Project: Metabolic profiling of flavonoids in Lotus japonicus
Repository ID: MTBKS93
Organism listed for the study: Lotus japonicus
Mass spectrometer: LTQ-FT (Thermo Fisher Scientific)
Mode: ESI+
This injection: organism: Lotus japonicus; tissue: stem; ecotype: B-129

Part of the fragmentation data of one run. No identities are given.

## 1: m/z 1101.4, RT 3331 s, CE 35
ms2 <- data.frame(m_z = c(665.2, 1043.4, 666.2, 647.5, 892.4, 1084.6, 1083.8, 1044.3, 485.3, 1083.1, 648.3, 607.4, 486.2, 891.3, 536.3, 875.3, 391.2, 339.1, 514.2, 504.4, 422.3, 834.3),
  i = c(100, 43, 36, 27, 19, 15, 14, 13, 10, 9, 9, 8, 7, 7, 6, 6, 6, 5, 5, 5, 5, 5))

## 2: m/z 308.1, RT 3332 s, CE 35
ms2 <- data.frame(m_z = c(280.0, 244.1, 266.0, 202.0, 245.1, 282.1, 209.2, 246.1, 281.0, 175.1, 208.2, 267.1, 204.1, 238.0, 268.1, 180.1),
  i = c(100, 96, 53, 35, 28, 24, 17, 14, 14, 12, 11, 10, 8, 5, 5, 4))

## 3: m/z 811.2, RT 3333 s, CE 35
ms2 <- data.frame(m_z = c(737.2, 736.4, 680.5, 679.8, 788.1, 722.6, 666.0, 793.2, 438.0, 801.7, 789.0, 794.0, 681.4, 723.6, 728.1, 727.3, 555.3, 308.2, 538.2, 671.7, 456.3),
  i = c(100, 89, 42, 37, 25, 21, 17, 12, 12, 12, 11, 9, 7, 6, 5, 4, 4, 4, 4, 3, 3))

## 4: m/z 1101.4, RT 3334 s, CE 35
ms2 <- data.frame(m_z = c(665.3, 1043.4, 1083.5, 647.3, 892.4, 485.3, 607.3, 486.3, 666.3, 1084.6, 891.4, 834.3, 632.4, 504.3, 339.4, 648.4, 988.4, 745.3),
  i = c(100, 34, 24, 20, 14, 13, 9, 8, 8, 6, 5, 5, 4, 4, 4, 3, 3, 3))

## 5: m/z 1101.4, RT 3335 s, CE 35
ms2 <- data.frame(m_z = c(665.2, 1043.4, 666.3, 1083.5, 647.3, 892.4, 1044.4, 486.3, 485.3, 1084.6, 607.3, 834.4, 504.3, 632.3, 891.4, 648.5, 357.0, 487.4, 598.5, 893.6, 339.3),
  i = c(100, 38, 36, 22, 19, 15, 13, 10, 10, 9, 8, 7, 6, 6, 6, 6, 4, 4, 4, 3, 3))

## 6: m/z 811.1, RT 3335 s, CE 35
ms2 <- data.frame(m_z = c(736.6, 680.1, 737.5, 787.8, 788.6, 438.2, 722.8, 681.0, 793.0, 665.9, 802.0, 666.6, 308.3, 793.9, 727.6),
  i = c(100, 45, 25, 13, 11, 10, 10, 9, 8, 7, 6, 6, 5, 5, 3))

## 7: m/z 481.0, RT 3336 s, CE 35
ms2 <- data.frame(m_z = c(440.0, 438.1, 441.0, 457.6, 439.0, 456.7, 455.6),
  i = c(100, 19, 16, 14, 13, 6, 3))

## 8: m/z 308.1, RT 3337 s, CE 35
ms2 <- data.frame(m_z = c(280.0, 244.0, 265.9, 202.0, 245.0, 209.1, 281.0, 175.1, 208.2, 266.9, 238.1, 180.1, 223.0),
  i = c(100, 95, 61, 33, 26, 12, 11, 11, 8, 7, 4, 4, 3))

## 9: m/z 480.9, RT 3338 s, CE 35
ms2 <- data.frame(m_z = c(440.0, 438.0, 457.6, 441.0, 439.0, 455.6, 456.7),
  i = c(100, 42, 15, 15, 13, 7, 3))

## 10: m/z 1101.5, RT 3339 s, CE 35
ms2 <- data.frame(m_z = c(665.3, 1043.3, 666.3, 647.3, 1083.5, 892.4, 485.3, 607.3, 486.2, 1084.6, 891.6, 1044.4, 834.4, 339.2, 648.4, 893.3, 504.2, 988.4, 536.4, 514.4, 970.4, 745.3),
  i = c(100, 39, 28, 23, 19, 13, 12, 11, 9, 8, 7, 7, 6, 5, 5, 5, 4, 4, 4, 3, 3, 3))

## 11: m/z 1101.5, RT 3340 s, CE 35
ms2 <- data.frame(m_z = c(665.3, 1043.4, 666.3, 1083.5, 647.5, 1084.6, 892.3, 485.3, 1044.3, 486.3, 648.5, 834.6, 607.3, 339.0, 891.2, 456.4, 970.7, 357.2, 598.2, 632.3, 504.2, 893.3),
  i = c(100, 38, 33, 31, 23, 18, 15, 13, 11, 11, 8, 8, 7, 6, 6, 5, 4, 4, 4, 4, 3, 3))

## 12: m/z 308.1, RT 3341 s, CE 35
ms2 <- data.frame(m_z = c(280.0, 244.1, 266.0, 202.0, 245.1, 209.1, 175.0, 281.0, 208.1, 267.0, 180.2, 238.0, 203.0),
  i = c(100, 97, 60, 33, 25, 11, 11, 11, 9, 5, 4, 4, 3))

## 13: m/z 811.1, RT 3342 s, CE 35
ms2 <- data.frame(m_z = c(736.6, 680.1, 737.6, 788.1, 722.6, 666.1, 681.1, 793.4, 438.1, 727.7, 801.7, 794.1, 789.1),
  i = c(100, 43, 20, 16, 11, 10, 9, 5, 5, 4, 4, 3, 3))

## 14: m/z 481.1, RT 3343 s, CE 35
ms2 <- data.frame(m_z = c(440.0, 441.0, 439.0, 457.7, 438.0, 456.9),
  i = c(100, 14, 11, 11, 7, 6))

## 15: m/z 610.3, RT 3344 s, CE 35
ms2 <- data.frame(m_z = c(448.3, 397.3, 449.3, 398.3, 577.3, 436.2, 195.1, 365.2, 368.3, 578.3, 450.3, 434.3, 236.2, 592.4, 413.3, 437.3),
  i = c(100, 93, 22, 21, 21, 13, 13, 12, 8, 7, 5, 4, 4, 3, 3, 3))

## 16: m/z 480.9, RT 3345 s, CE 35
ms2 <- data.frame(m_z = c(440.0, 438.0, 441.0, 457.6, 439.2, 456.7, 455.6),
  i = c(100, 31, 19, 17, 17, 4, 3))

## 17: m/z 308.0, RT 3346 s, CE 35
ms2 <- data.frame(m_z = c(244.1, 280.0, 266.0, 202.1, 245.1, 175.0, 209.3, 281.1, 208.1, 266.9, 180.1, 238.0, 203.1, 216.2),
  i = c(100, 96, 57, 34, 25, 12, 11, 10, 8, 5, 4, 4, 4, 3))

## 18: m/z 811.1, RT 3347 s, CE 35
ms2 <- data.frame(m_z = c(737.1, 736.4, 680.1, 788.1, 722.6, 666.1, 681.1, 793.6, 438.0, 801.7, 727.8, 789.0, 792.9, 308.3, 723.7, 439.3),
  i = c(100, 96, 73, 25, 19, 16, 13, 11, 10, 10, 7, 7, 5, 4, 4, 4))

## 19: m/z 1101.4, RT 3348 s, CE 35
ms2 <- data.frame(m_z = c(665.3, 1043.3, 647.3, 1083.5, 892.3, 485.3, 607.3, 486.3, 666.3, 1084.6, 891.4, 339.4, 504.3, 834.4, 648.4, 859.4, 745.4, 632.4),
  i = c(100, 36, 22, 22, 14, 12, 11, 9, 8, 6, 5, 5, 4, 4, 4, 4, 4, 3))

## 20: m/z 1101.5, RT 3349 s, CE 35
ms2 <- data.frame(m_z = c(665.3, 666.3, 1043.3, 647.3, 1083.5, 485.3, 1044.4, 486.2, 892.3, 1084.7, 648.3, 607.3, 891.3, 632.3, 339.3, 834.3, 859.3, 504.3, 893.4, 598.4, 536.4, 357.4),
  i = c(100, 37, 35, 25, 20, 15, 14, 12, 11, 11, 8, 7, 6, 5, 5, 5, 5, 4, 4, 4, 4, 3))

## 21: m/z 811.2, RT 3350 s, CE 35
ms2 <- data.frame(m_z = c(737.2, 736.4, 680.1, 788.1, 722.6, 666.1, 681.1, 801.7, 438.1, 793.2, 727.7, 789.1, 794.0, 723.5, 667.0, 456.1, 308.2),
  i = c(100, 86, 76, 32, 19, 17, 16, 12, 11, 10, 8, 6, 6, 5, 5, 4, 4))

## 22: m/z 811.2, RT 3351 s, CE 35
ms2 <- data.frame(m_z = c(736.3, 737.0, 679.8, 680.5, 787.9, 722.6, 788.6, 665.9, 666.6, 738.1, 438.0, 793.3, 728.0, 794.0, 802.0, 681.6, 723.7, 308.3, 801.3),
  i = c(100, 92, 43, 36, 20, 17, 13, 13, 10, 10, 9, 8, 8, 7, 7, 5, 5, 4, 3))

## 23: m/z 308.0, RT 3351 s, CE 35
ms2 <- data.frame(m_z = c(280.0, 244.0, 265.9, 202.0, 245.0, 281.1, 209.1, 175.0, 266.9, 208.1, 180.1, 238.0),
  i = c(100, 95, 59, 33, 29, 14, 11, 10, 10, 8, 3, 3))

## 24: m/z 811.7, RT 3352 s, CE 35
ms2 <- data.frame(m_z = c(736.3, 736.9, 679.9, 680.6, 788.1, 737.6, 801.8, 722.7, 666.1, 438.1, 793.6, 789.1, 727.7, 792.9, 723.6, 308.1, 681.6, 456.3, 439.2, 555.3),
  i = c(100, 77, 42, 38, 28, 28, 19, 18, 15, 11, 11, 9, 7, 5, 4, 4, 4, 3, 3, 3))

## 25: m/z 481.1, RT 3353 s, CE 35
ms2 <- data.frame(m_z = c(440.0, 440.9, 439.2, 457.5, 438.3),
  i = c(100, 18, 17, 15, 3))

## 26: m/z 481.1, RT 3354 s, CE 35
ms2 <- data.frame(m_z = c(440.0, 441.0, 439.1, 457.6, 456.7),
  i = c(100, 18, 15, 14, 4))

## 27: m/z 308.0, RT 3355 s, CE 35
ms2 <- data.frame(m_z = c(244.1, 280.0, 266.0, 202.1, 245.1, 209.2, 175.0, 281.1, 208.2, 267.0, 180.2, 238.0),
  i = c(100, 98, 57, 35, 24, 12, 11, 9, 8, 5, 4, 4))

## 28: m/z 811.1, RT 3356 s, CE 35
ms2 <- data.frame(m_z = c(736.6, 680.1, 737.5, 788.1, 722.7, 681.0, 793.1, 789.1, 438.1, 665.9, 666.5, 801.7, 794.1),
  i = c(100, 45, 16, 15, 10, 9, 9, 7, 7, 6, 6, 6, 5))

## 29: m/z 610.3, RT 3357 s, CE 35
ms2 <- data.frame(m_z = c(397.3, 448.2, 449.3, 577.3, 398.3, 195.1, 436.1, 365.2, 368.3, 578.3, 236.3, 366.3, 399.3, 592.3),
  i = c(100, 96, 25, 25, 24, 14, 12, 11, 11, 7, 6, 4, 4, 3))

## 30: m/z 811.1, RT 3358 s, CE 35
ms2 <- data.frame(m_z = c(736.8, 680.1, 680.8, 722.8, 788.6, 787.9, 666.8, 666.0, 793.3, 728.2),
  i = c(100, 27, 23, 11, 8, 8, 6, 6, 5, 4))
